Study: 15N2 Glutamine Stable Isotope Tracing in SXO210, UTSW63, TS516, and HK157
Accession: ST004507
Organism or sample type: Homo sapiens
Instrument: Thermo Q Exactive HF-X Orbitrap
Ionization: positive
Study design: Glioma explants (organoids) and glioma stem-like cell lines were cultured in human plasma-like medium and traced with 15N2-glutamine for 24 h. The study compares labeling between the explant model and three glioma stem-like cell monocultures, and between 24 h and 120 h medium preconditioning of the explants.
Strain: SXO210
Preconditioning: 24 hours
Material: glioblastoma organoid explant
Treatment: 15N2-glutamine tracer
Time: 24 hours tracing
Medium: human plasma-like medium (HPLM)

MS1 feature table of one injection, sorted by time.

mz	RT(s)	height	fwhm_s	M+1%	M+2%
294.834	638	5.1e4	6	-	-
183.965	638	4.9e4	9	-	-
177.086	638	4.6e4	12	-	-
285.068	638	3.9e4	11	-	-
296.101	638	3.8e4	19	-	-
85.039	638	3.4e4	15	-	-
126.091	638	3.1e4	32	-	-
139.086	638	2.9e4	23	-	-
152.070	638	2.8e4	23	-	-
174.886	639	4.7e4	9	-	-
122.077	640	6.8e4	11	-	-
194.102	642	8.7e4	23	-	-
122.107	642	5.5e4	18	-	-
245.112	642	3.8e4	23	-	-
159.076	642	3.5e4	14	-	-
170.117	642	3.4e4	28	-	-
359.027	642	3.4e4	35	-	-
242.174	642	2.9e4	12	-	-
225.276	643	9.0e4	15	-	-
448.115	643	3.6e4	28	-	-
195.122	644	6.2e4	10	-	-
116.107	644	6.0e4	7	-	-
154.044	644	4.7e4	16	-	-
129.102	644	4.3e4	7	-	-
199.998	644	3.8e4	12	-	-
100.039	644	3.7e4	29	-	-
144.102	644	3.4e4	56	-	-
224.063	644	3.3e4	7	-	-
150.116	644	3.0e4	22	-	-
213.094	644	3.0e4	44	-	-
297.099	644	2.9e4	16	-	-
181.028	645	5.5e5	23	-	-
124.087	645	5.2e5	11	-	-
151.115	645	1.3e5	17	-	-
388.225	645	9.9e4	15	-	-
155.154	645	4.4e4	17	-	-
86.071	645	3.6e4	21	-	-
103.956	645	3.5e4	19	-	-
318.299	645	3.2e4	12	-	-
194.997	645	3.1e4	32	-	-
222.083	645	3.0e4	13	-	-
452.878	646	3.4e4	28	-	-
332.047	646	3.3e4	20	-	-
122.084	647	9.0e4	19	-	-
546.398	647	6.2e4	20	-	-
173.092	647	3.1e4	35	-	-
212.098	649	1.4e5	21	-	-
168.068	649	4.2e4	30	-	-
388.252	649	3.5e4	17	-	-
158.117	649	2.9e4	22	-	-
156.980	649	2.8e4	29	-	-
224.112	650	3.3e4	17	-	-
131.118	651	3.8e4	19	-	-
226.971	654	1.1e5	39	-	-
225.277	654	7.0e4	7	-	-
158.922	656	4.6e4	23	-	-
165.065	656	2.8e4	39	-	-
245.112	657	3.1e4	11	-	-
140.003	658	2.9e4	12	-	-
372.103	661	4.1e4	29	-	-
403.182	661	3.6e4	18	-	-
222.004	661	3.2e4	22	-	-
98.071	663	1.6e5	5	-	-
102.034	663	5.3e4	13	-	-
140.081	663	4.5e4	5	-	-
111.039	663	3.7e4	22	-	-
200.893	663	3.1e4	15	-	-
184.919	663	3.0e4	44	-	-
377.228	663	3.0e4	36	-	-
102.066	663	2.9e4	11	-	-
181.028	664	6.6e5	16	-	-
212.100	664	1.2e5	36	-	-
310.200	664	9.0e4	6	-	-
80.948	664	8.5e4	5	-	-
132.076	664	6.2e4	6	-	-
232.979	664	5.4e4	39	-	-
400.242	664	4.9e4	5	-	-
240.180	665	3.7e4	13	-	-
82.065	665	3.1e4	19	-	-
238.127	665	3.1e4	40	-	-
124.039	666	6.8e4	26	-	-
431.083	666	6.0e4	15	-	-
420.317	666	3.5e4	8	-	-
391.282	667	3.3e4	62	-	-
149.023	668	5.4e5	5	-	-
124.087	668	3.4e5	6	7	-
195.122	668	4.8e4	25	-	-
95.062	668	3.5e4	21	-	-
231.022	671	7.3e4	19	-	-
228.089	671	3.6e4	41	-	-
74.060	672	5.6e5	92	-	-
125.071	672	4.2e5	48	-	-
225.277	672	9.2e4	12	-	-
117.066	672	7.7e4	6	-	-
167.033	672	7.5e4	13	-	-
127.050	672	6.3e4	7	-	-
239.138	672	3.6e4	16	-	-
103.955	672	3.1e4	14	-	-
262.110	674	6.0e4	9	-	-
387.149	674	3.1e4	30	-	-
151.096	675	3.7e4	9	-	-
126.102	681	6.4e5	18	-	-
122.078	681	1.2e5	11	-	-
212.089	681	1.0e5	26	-	-
430.092	681	3.3e4	12	-	-
209.012	681	3.1e4	25	-	-
116.070	683	2.3e5	11	-	-
212.038	683	4.6e4	22	-	-
124.087	684	3.6e5	11	-	-
133.097	684	1.3e5	25	-	-
142.097	684	5.9e4	34	-	-
150.109	684	3.9e4	23	-	-
246.996	684	3.9e4	25	-	-
217.081	684	3.7e4	7	-	-
196.117	684	3.6e4	14	-	-
168.113	684	3.2e4	7	-	-
213.123	685	4.4e4	15	-	-
132.076	686	1.3e5	7	-	-
212.102	686	7.1e4	8	-	-
349.016	686	3.2e4	16	-	-
112.895	686	2.8e4	11	-	-
195.122	688	5.4e4	27	-	-
225.274	692	5.9e4	8	-	-
104.107	693	2.2e5	5	-	-
86.096	693	1.5e5	5	-	-
212.100	693	1.2e5	13	-	-
164.091	693	1.0e5	5	-	-
250.177	693	8.8e4	7	-	-
132.076	693	8.3e4	7	-	-
98.071	693	6.9e4	6	-	-
212.152	693	6.4e4	62	-	-
194.084	693	6.2e4	15	-	-
143.081	693	6.2e4	8	-	-
162.112	693	6.1e4	8	-	-
299.061	693	5.8e4	5	-	-
177.086	693	5.4e4	13	-	-
105.066	693	5.2e4	8	-	-
149.071	693	5.1e4	5	-	-
155.154	693	4.7e4	5	-	-
227.060	693	4.6e4	11	-	-
115.086	693	4.4e4	6	-	-
153.065	693	3.2e4	12	-	-
249.122	693	3.2e4	58	-	-
226.143	693	3.1e4	14	-	-
213.094	693	2.8e4	21	-	-
433.329	694	3.2e4	25	-	-
215.102	694	2.9e4	13	-	-
224.127	695	3.5e4	20	-	-
246.206	697	7.1e4	12	-	-
122.057	697	4.1e4	16	-	-
118.065	697	3.7e4	11	-	-
118.110	697	2.9e4	8	-	-
225.276	698	1.1e5	25	-	-
164.930	698	4.1e4	6	-	-
220.925	698	3.6e4	23	-	-
244.932	698	3.4e4	8	-	-
260.906	698	2.8e4	18	-	-
181.028	699	4.1e5	32	-	-
212.099	699	1.3e5	6	-	-
121.065	699	3.6e4	23	-	-
212.101	700	8.7e4	26	-	-
359.027	701	3.8e4	12	-	-
371.996	702	3.2e4	15	-	-
240.094	702	3.2e4	9	-	-
162.899	702	3.2e4	11	-	-
236.899	702	3.2e4	32	-	-
146.980	704	4.5e5	7	-	-
212.089	705	1.1e5	9	-	-
107.060	705	3.5e4	9	-	-
188.092	707	3.5e4	37	-	-
182.190	707	3.1e4	44	-	-
398.849	707	2.8e4	27	-	-
122.106	715	5.7e4	7	-	-
139.123	715	3.0e4	11	-	-
132.076	717	6.3e4	8	-	-
122.073	721	4.3e4	5	-	-
147.076	721	4.0e4	14	-	-
140.003	721	3.6e4	6	-	-
124.087	722	4.6e5	6	3	-
122.079	722	1.2e5	7	-	-
212.089	722	9.0e4	27	-	-
447.121	722	3.2e4	6	-	-
212.103	722	3.1e4	9	-	-
634.450	722	3.0e4	7	-	-
372.103	724	3.8e4	21	-	-
132.076	728	2.1e5	6	-	-
96.922	728	1.2e5	5	-	-
80.948	728	1.0e5	6	-	-
112.895	728	4.9e4	6	-	-
193.002	728	4.3e4	13	-	-
111.039	728	4.0e4	8	-	-
158.012	728	3.2e4	6	-	-
153.066	728	3.1e4	14	-	-
238.128	728	3.0e4	22	-	-
431.084	732	7.6e4	5	-	-
322.076	732	5.6e4	5	-	-
465.142	732	5.2e4	21	-	-
448.115	732	4.5e4	14	-	-
225.043	738	3.4e4	18	-	-
104.107	739	3.6e5	7	-	-
